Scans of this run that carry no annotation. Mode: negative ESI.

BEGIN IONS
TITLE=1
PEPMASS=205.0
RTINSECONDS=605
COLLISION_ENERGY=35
110.9 100
112.1 5
143.1 9
159.0 7
160.0 4
160.9 7
172.9 78
173.9 5
END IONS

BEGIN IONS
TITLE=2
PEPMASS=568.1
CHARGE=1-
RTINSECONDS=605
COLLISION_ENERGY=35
207.0 19
219.0 5
304.1 23
319.0 5
347.9 100
348.9 8
386.9 5
432.5 6
483.6 4
484.8 12
498.9 6
500.0 6
501.0 15
510.8 6
520.7 20
521.9 40
522.9 11
536.1 6
END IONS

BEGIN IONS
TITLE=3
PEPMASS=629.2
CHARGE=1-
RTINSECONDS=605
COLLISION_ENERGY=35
393.1 5
470.1 5
488.9 5
495.1 5
509.1 5
513.0 38
514.1 100
515.2 16
581.6 9
582.5 10
583.7 6
611.0 19
END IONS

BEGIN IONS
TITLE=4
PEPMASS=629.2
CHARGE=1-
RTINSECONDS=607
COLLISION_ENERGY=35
286.9 5
393.1 9
488.9 4
495.1 7
509.1 8
513.0 50
514.1 100
515.1 16
581.7 5
582.8 6
583.8 6
611.0 26
612.2 5
END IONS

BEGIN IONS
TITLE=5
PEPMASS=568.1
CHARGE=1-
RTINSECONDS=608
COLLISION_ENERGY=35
207.0 23
304.2 13
347.0 9
347.9 100
388.0 10
404.0 14
482.3 15
484.0 18
484.8 9
498.7 17
500.8 29
508.8 10
521.0 69
521.9 38
522.7 18
523.6 10
524.8 9
549.9 11
END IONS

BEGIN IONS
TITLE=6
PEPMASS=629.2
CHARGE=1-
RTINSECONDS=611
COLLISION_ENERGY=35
393.0 9
470.1 6
488.9 5
495.1 5
509.1 5
513.0 45
514.1 100
515.1 23
582.7 6
583.7 5
585.1 4
611.1 19
612.1 5
END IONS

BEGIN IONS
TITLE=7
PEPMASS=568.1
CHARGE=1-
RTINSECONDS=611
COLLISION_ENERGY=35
206.9 8
304.1 12
328.8 10
347.8 100
401.8 4
482.8 8
484.1 10
494.7 4
500.1 7
508.6 4
520.6 27
521.8 35
522.8 19
524.5 6
549.1 4
550.2 6
END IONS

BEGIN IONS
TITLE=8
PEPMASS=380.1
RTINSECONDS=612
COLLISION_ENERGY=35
241.0 100
242.0 8
242.8 6
265.0 31
295.0 5
302.0 58
303.1 16
310.7 4
320.8 6
322.7 5
332.8 8
334.0 6
334.8 22
335.8 5
336.7 10
362.8 4
END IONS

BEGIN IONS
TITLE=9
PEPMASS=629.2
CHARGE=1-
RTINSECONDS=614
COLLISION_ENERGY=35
286.9 5
393.1 8
470.2 5
489.0 4
509.2 6
513.1 55
514.0 100
515.1 29
581.5 4
582.7 9
583.8 8
611.0 22
612.1 6
END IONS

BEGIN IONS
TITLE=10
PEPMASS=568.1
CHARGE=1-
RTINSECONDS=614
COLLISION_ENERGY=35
207.0 23
304.0 22
347.9 100
478.7 7
482.8 4
498.9 12
500.7 24
503.4 4
508.8 5
520.8 30
521.7 28
522.7 31
524.0 9
524.7 11
END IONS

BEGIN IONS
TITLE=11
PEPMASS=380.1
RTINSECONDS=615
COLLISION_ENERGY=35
218.9 5
241.0 99
241.9 10
242.8 9
265.0 40
266.2 7
294.9 9
302.1 100
303.1 9
310.8 7
320.9 15
322.8 17
333.0 11
334.7 41
336.0 16
336.8 10
360.8 11
362.9 8
END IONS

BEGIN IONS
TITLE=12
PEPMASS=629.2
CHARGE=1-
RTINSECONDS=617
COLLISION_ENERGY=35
261.0 4
393.0 7
470.0 4
489.0 6
508.9 5
513.1 42
514.1 100
515.2 18
544.2 4
581.9 8
582.9 11
583.8 9
584.9 6
585.7 5
611.0 21
END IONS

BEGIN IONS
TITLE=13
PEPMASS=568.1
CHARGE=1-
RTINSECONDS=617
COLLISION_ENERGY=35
207.0 21
304.0 17
306.2 10
322.9 5
347.7 100
426.7 7
484.0 5
484.7 13
498.9 5
499.8 5
500.8 5
520.8 29
521.8 18
522.8 19
551.1 7
END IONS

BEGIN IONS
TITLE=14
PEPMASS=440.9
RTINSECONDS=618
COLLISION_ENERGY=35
218.3 13
219.0 95
220.8 100
286.3 11
286.9 42
287.9 13
288.9 38
356.8 11
371.6 20
372.9 56
373.8 20
393.8 21
394.9 52
395.8 30
396.7 36
397.7 23
408.9 9
422.4 15
END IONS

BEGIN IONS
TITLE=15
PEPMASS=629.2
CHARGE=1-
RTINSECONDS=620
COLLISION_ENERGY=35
231.3 7
242.9 6
304.8 6
366.0 10
393.1 6
488.8 18
509.0 10
510.1 8
513.1 32
514.1 100
515.0 27
581.8 22
582.7 27
583.7 27
585.4 8
586.2 6
611.0 14
612.1 19
END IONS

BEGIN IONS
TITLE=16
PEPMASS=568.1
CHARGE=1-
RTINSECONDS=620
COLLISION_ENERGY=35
207.1 26
219.0 6
304.1 23
347.9 100
349.1 8
372.5 8
414.8 5
483.1 10
499.5 5
500.8 12
510.2 5
520.8 38
521.7 50
522.6 23
523.5 12
524.6 9
536.3 6
548.9 6
END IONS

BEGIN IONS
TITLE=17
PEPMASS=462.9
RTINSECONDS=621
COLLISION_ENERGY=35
221.0 5
254.2 5
299.0 4
326.6 5
377.8 5
378.8 5
386.8 5
394.8 7
402.7 5
404.0 15
404.9 100
405.9 16
415.8 19
416.8 12
417.7 9
418.8 16
419.7 6
430.8 20
END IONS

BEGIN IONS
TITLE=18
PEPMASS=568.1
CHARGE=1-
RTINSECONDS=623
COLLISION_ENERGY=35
206.9 21
304.0 45
323.1 16
347.3 68
348.0 100
349.0 13
432.8 17
462.9 12
483.8 15
484.9 25
499.8 13
500.7 16
509.4 17
520.6 35
521.7 42
522.8 57
523.9 22
548.7 19
END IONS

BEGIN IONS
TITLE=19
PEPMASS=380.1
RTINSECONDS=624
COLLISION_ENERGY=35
218.9 8
241.0 11
265.0 38
293.0 5
295.0 14
302.1 100
303.0 16
310.9 6
320.7 10
323.0 12
332.8 9
333.8 17
334.8 39
335.9 6
336.9 11
346.9 9
360.8 7
363.0 6
END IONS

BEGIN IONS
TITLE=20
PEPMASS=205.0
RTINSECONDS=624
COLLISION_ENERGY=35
111.0 24
172.8 100
END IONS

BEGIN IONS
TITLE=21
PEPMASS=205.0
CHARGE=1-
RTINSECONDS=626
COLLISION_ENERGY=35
110.9 13
172.9 100
END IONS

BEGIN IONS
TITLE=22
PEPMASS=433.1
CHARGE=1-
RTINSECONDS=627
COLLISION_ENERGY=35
347.8 4
369.0 18
400.8 100
401.9 15
END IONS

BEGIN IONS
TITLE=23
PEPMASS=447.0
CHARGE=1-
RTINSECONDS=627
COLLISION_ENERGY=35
352.8 4
362.8 4
401.9 13
414.7 100
415.8 14
END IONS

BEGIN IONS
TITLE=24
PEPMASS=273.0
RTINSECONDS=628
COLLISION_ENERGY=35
172.8 8
204.9 30
226.8 24
240.8 100
242.0 7
END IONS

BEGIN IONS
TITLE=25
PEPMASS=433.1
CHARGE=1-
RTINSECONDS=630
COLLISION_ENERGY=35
369.0 17
400.8 100
401.9 13
END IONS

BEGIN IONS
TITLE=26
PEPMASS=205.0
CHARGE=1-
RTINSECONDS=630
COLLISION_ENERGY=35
110.9 9
172.9 100
END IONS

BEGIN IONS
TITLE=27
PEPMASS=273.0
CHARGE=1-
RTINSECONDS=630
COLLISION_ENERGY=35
172.9 8
205.0 27
226.9 22
240.9 100
241.8 8
END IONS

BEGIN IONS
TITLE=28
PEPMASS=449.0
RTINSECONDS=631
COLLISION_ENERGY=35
384.8 20
416.0 10
416.8 100
417.8 8
END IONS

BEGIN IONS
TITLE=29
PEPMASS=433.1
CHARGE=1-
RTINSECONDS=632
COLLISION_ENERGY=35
369.0 18
400.9 100
402.0 10
END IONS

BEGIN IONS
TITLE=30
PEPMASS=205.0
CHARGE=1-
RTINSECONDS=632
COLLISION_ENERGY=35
111.0 8
172.9 100
END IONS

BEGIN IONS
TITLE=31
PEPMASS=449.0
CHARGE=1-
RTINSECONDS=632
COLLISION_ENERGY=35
384.8 16
414.9 5
416.8 100
417.9 6
END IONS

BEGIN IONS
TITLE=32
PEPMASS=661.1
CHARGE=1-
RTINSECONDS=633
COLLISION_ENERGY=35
422.9 9
455.0 100
599.3 43
600.3 15
601.3 5
END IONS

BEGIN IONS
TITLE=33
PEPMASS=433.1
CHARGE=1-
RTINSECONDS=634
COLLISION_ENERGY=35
368.9 19
400.8 100
402.0 12
END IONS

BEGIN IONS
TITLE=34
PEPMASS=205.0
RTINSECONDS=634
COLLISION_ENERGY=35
111.0 9
172.9 100
END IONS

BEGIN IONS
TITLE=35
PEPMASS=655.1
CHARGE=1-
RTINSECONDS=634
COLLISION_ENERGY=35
384.7 8
416.9 17
448.8 100
END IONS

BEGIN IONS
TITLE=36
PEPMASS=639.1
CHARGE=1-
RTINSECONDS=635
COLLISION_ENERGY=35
368.9 46
400.7 77
432.1 42
432.8 100
433.9 11
472.7 47
473.8 14
503.8 7
518.4 12
519.8 10
561.4 12
591.7 98
592.8 15
593.9 8
594.8 7
605.7 25
606.4 7
607.5 23
END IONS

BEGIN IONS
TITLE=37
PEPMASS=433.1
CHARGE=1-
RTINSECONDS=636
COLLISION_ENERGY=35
368.9 18
400.8 100
401.9 14
END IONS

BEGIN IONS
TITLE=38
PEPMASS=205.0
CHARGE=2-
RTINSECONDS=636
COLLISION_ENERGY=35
110.9 10
172.9 100
END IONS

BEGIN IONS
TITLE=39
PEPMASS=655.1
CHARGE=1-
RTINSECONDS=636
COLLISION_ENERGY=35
384.7 10
416.9 25
449.0 100
END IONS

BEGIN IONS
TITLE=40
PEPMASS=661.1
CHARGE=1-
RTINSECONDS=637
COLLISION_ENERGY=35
423.0 10
454.8 100
599.2 43
600.3 18
601.3 6
END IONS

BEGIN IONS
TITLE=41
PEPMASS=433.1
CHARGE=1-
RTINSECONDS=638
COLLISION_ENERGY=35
368.9 17
400.8 100
401.9 12
END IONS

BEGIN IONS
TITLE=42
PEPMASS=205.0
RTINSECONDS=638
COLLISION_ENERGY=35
111.0 17
172.8 100
END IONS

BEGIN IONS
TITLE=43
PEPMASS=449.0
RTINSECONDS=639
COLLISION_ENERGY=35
205.0 7
384.8 14
416.7 100
417.8 8
END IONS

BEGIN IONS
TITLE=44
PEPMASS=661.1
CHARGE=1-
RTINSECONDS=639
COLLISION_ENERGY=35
422.9 7
454.8 100
599.3 76
600.3 26
601.4 9
END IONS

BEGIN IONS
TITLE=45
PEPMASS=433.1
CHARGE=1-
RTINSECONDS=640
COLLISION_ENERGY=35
205.0 6
368.9 13
400.8 100
401.8 13
END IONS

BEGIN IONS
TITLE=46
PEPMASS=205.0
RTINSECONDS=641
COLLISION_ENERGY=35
110.9 29
172.8 100
END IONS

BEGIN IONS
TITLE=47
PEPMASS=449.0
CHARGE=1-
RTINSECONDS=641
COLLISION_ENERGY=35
204.9 15
384.8 11
416.7 100
417.8 10
END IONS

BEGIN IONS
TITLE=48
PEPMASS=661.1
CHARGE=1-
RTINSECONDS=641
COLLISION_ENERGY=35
422.8 5
454.4 5
455.0 75
599.3 100
600.4 32
601.4 10
END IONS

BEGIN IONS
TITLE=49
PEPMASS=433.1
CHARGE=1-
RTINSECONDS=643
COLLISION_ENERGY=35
205.0 23
369.0 7
400.8 100
401.9 12
END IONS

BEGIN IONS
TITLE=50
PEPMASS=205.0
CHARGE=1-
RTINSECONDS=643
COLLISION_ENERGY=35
110.9 56
172.9 100
173.9 5
END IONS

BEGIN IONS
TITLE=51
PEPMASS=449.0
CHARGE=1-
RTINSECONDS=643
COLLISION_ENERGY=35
173.0 5
205.0 53
206.1 6
330.9 5
384.8 8
401.9 8
416.1 17
416.9 100
417.9 13
END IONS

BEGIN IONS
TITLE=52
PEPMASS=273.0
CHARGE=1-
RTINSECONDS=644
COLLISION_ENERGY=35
204.9 100
205.9 8
226.8 13
240.8 47
END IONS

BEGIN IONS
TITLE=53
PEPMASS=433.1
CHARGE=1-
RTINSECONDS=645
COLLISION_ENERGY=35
173.0 6
205.0 67
226.8 4
400.9 100
402.0 14
END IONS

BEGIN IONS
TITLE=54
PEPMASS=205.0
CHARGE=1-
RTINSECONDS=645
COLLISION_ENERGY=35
110.9 90
112.0 5
143.0 7
172.9 100
174.0 5
END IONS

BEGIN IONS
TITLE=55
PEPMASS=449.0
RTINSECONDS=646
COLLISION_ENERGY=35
172.9 8
204.9 100
206.0 7
298.9 4
330.7 16
401.9 5
402.8 5
415.9 5
416.9 74
417.8 9
END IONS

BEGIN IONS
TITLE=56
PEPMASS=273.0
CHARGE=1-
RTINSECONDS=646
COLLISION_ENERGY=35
205.0 100
206.1 9
226.8 7
240.8 20
END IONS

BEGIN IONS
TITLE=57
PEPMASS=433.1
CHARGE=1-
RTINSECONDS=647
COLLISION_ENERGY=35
173.0 6
204.9 100
206.0 7
226.9 4
400.9 76
402.0 9
414.9 4
END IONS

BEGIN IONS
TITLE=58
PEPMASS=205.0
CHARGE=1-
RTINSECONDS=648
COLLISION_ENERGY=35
110.9 100
112.0 5
143.0 8
172.9 81
174.0 6
END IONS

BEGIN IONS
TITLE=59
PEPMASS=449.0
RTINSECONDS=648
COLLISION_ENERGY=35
172.9 6
204.9 100
206.0 9
212.9 4
330.8 13
402.1 5
403.0 4
416.2 5
416.8 25
END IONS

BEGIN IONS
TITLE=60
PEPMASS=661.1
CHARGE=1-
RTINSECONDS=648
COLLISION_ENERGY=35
433.0 11
454.9 100
456.0 5
599.2 95
600.3 35
601.3 13
END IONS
